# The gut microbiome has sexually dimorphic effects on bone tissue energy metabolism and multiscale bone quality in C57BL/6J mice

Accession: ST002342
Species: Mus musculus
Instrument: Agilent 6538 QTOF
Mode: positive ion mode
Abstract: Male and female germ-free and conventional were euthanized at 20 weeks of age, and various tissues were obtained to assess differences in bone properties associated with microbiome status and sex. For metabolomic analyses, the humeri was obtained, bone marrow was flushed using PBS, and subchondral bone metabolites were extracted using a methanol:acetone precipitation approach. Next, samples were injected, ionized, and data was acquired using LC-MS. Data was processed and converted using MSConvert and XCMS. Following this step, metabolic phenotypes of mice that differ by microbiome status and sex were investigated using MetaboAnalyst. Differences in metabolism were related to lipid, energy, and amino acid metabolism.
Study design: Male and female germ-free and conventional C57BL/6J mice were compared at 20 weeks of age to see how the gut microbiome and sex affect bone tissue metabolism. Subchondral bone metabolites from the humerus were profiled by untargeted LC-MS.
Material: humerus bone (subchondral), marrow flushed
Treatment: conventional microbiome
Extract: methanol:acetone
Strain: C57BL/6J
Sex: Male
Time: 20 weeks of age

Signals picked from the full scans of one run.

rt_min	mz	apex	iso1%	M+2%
3.23	449.021	2.6e4	-	-
3.30	423.154	3.8e4	-	-
3.32	407.182	1.1e5	20	5
3.32	520.323	1.8e4	-	-
3.34	103.952	2.2e5	-	-
3.34	105.951	1.1e5	-	-
3.34	542.254	1.1e5	47	11
3.34	227.048	7.4e4	-	-
3.34	574.315	3.9e4	59	-
3.34	226.948	2.6e4	-	-
3.34	582.302	1.5e4	61	-
3.34	596.325	1.5e4	-	-
3.34	135.001	1.4e4	-	-
3.34	295.033	1.3e4	-	-
3.37	525.277	8.0e5	23	5
3.37	566.325	3.9e4	65	-
3.37	542.327	3.0e4	55	-
3.37	593.263	2.2e4	-	-
3.37	138.122	1.9e4	-	-
3.37	142.119	1.9e4	-	-
3.37	588.343	1.3e4	73	-
3.39	451.212	2.6e4	-	-
3.39	148.110	2.6e4	-	-
3.41	102.127	6.2e4	7	-
3.41	216.918	2.1e4	-	-
3.41	134.093	1.5e4	-	-
3.48	214.136	6.4e5	12	1
3.48	150.123	2.0e4	-	-
3.50	162.123	1.3e4	-	-
3.52	284.179	5.0e4	18	-
3.52	230.113	1.6e4	-	-
3.55	192.155	4.9e5	11	1
3.55	174.143	2.6e5	-	-
3.55	156.135	3.8e4	-	-
3.55	116.102	3.4e4	-	-
3.55	175.150	2.9e4	-	-
3.55	108.077	2.7e4	-	-
3.55	118.120	2.2e4	-	-
3.55	134.113	2.0e4	-	-
3.55	138.089	1.6e4	-	-
3.55	262.196	1.5e4	-	-
3.57	120.097	3.3e5	7	-
3.57	102.088	3.1e5	6	-
3.57	160.127	9.8e4	9	-
3.57	101.058	1.6e4	-	-
3.59	116.887	1.8e4	-	-
3.62	112.895	2.9e5	-	-
3.62	114.891	1.5e5	-	-
3.62	320.712	1.5e4	-	-
3.68	585.277	2.1e5	26	13
3.68	569.309	9.4e4	26	7
3.73	204.118	5.1e4	-	-
3.77	243.177	1.3e4	-	-
3.80	104.104	1.1e7	5	-
3.80	104.413	2.7e4	-	-
3.80	104.527	1.6e4	-	-
3.80	104.559	1.4e4	-	-
3.84	112.046	8.2e4	7	-
3.84	282.043	5.7e4	12	10
3.84	266.068	2.9e4	-	-
3.84	162.145	1.3e4	-	-
3.87	596.325	1.9e4	75	-
3.89	162.109	1.2e5	10	-
3.89	200.064	3.5e4	-	-
3.91	629.305	3.0e5	30	-
3.91	613.337	1.1e5	31	7
3.93	206.170	7.6e4	12	-
3.96	250.196	5.8e4	11	-
3.96	626.324	1.4e4	78	-
3.98	192.010	6.8e4	-	-
3.98	618.343	1.8e4	66	-
4.00	136.045	4.2e4	-	-
4.02	170.028	7.0e4	-	-
4.02	154.056	5.2e4	-	-
4.02	114.062	2.7e4	-	-
4.02	304.116	2.0e4	-	-
4.02	320.090	1.5e4	-	-
4.05	132.075	7.3e5	5	-
4.07	124.086	2.3e5	-	-
4.07	670.031	1.6e4	-	-
4.07	108.008	1.4e4	-	-
4.09	148.000	4.3e5	3	4
4.09	126.019	2.2e5	-	-
4.09	163.975	1.2e5	-	-
4.09	523.040	9.7e4	15	19
4.09	773.063	9.5e4	24	33
4.09	398.027	8.0e4	-	-
4.09	795.051	4.4e4	-	-
4.09	435.984	4.2e4	-	-
4.09	811.017	4.1e4	-	-
4.09	273.011	4.1e4	-	-
4.09	539.012	3.9e4	-	-
4.09	251.032	3.1e4	-	-
4.09	294.997	2.3e4	-	-
4.09	545.019	2.3e4	-	-
4.09	686.006	2.2e4	-	-
4.09	229.149	2.1e4	-	-
4.09	817.030	1.9e4	-	-
4.09	813.019	1.5e4	-	-
4.09	165.971	1.4e4	-	-
